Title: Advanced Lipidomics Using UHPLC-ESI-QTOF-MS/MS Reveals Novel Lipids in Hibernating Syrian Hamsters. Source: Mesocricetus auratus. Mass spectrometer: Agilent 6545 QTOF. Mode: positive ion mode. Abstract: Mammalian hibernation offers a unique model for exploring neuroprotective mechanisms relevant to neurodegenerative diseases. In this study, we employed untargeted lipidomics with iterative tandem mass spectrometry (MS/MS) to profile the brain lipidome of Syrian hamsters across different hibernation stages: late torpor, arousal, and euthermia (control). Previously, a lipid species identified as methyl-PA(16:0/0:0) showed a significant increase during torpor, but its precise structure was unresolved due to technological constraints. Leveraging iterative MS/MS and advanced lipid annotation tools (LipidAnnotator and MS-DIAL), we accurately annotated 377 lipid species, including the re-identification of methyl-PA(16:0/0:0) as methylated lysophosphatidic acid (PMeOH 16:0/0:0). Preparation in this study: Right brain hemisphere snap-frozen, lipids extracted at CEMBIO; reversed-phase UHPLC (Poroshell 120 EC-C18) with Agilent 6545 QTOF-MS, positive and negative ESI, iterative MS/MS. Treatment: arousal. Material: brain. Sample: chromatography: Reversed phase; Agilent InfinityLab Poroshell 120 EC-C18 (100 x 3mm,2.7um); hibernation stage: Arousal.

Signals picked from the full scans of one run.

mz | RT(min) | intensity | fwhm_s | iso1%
160.974 | 10.97 | 5.2e2 | 49 | -
918.514 | 10.97 | 5.0e2 | 11 | -
902.525 | 10.99 | 1.6e3 | 13 | 59
1008.470 | 10.99 | 1.1e3 | 12 | 64
796.665 | 10.99 | 1.1e3 | 12 | 70
862.519 | 10.99 | 8.8e2 | 19 | 64
928.518 | 10.99 | 5.6e2 | 15 | -
814.675 | 11.01 | 1.4e3 | 10 | 57
815.633 | 11.01 | 1.1e3 | 18 | -
178.132 | 11.01 | 7.5e2 | 17 | -
938.595 | 11.01 | 5.9e2 | 9 | -
834.610 | 11.02 | 3.5e3 | 13 | 55
402.233 | 11.04 | 5.7e2 | 41 | -
699.566 | 11.06 | 3.6e3 | 10 | 52
894.668 | 11.06 | 1.2e3 | 13 | 54
172.096 | 11.06 | 5.6e2 | 47 | -
190.125 | 11.06 | 5.4e2 | 21 | -
521.336 | 11.06 | 5.0e2 | 51 | -
663.494 | 11.07 | 3.8e3 | 11 | 43
800.617 | 11.07 | 3.0e3 | 17 | 50
480.309 | 11.07 | 5.1e2 | 5 | -
484.409 | 11.07 | 4.9e2 | 19 | -
870.669 | 11.09 | 1.4e3 | 13 | 54
608.608 | 11.09 | 1.1e3 | 18 | 56
792.578 | 11.09 | 9.9e2 | 7 | 53
679.470 | 11.09 | 8.6e2 | 11 | -
858.599 | 11.09 | 7.0e2 | 13 | -
825.554 | 11.09 | 6.8e2 | 8 | -
828.658 | 11.11 | 1.7e3 | 11 | 61
786.681 | 11.11 | 1.3e3 | 10 | 58
178.129 | 11.11 | 8.7e2 | 8 | -
930.535 | 11.11 | 7.8e2 | 11 | -
885.670 | 11.11 | 6.1e2 | 6 | -
186.994 | 11.11 | 5.8e2 | 33 | -
563.465 | 11.11 | 4.9e2 | 10 | -
904.540 | 11.12 | 2.4e3 | 12 | 46
732.551 | 11.12 | 1.4e3 | 18 | 62
864.526 | 11.12 | 1.3e3 | 11 | 40
907.515 | 11.12 | 6.9e2 | 10 | -
1092.486 | 11.12 | 5.9e2 | 9 | -
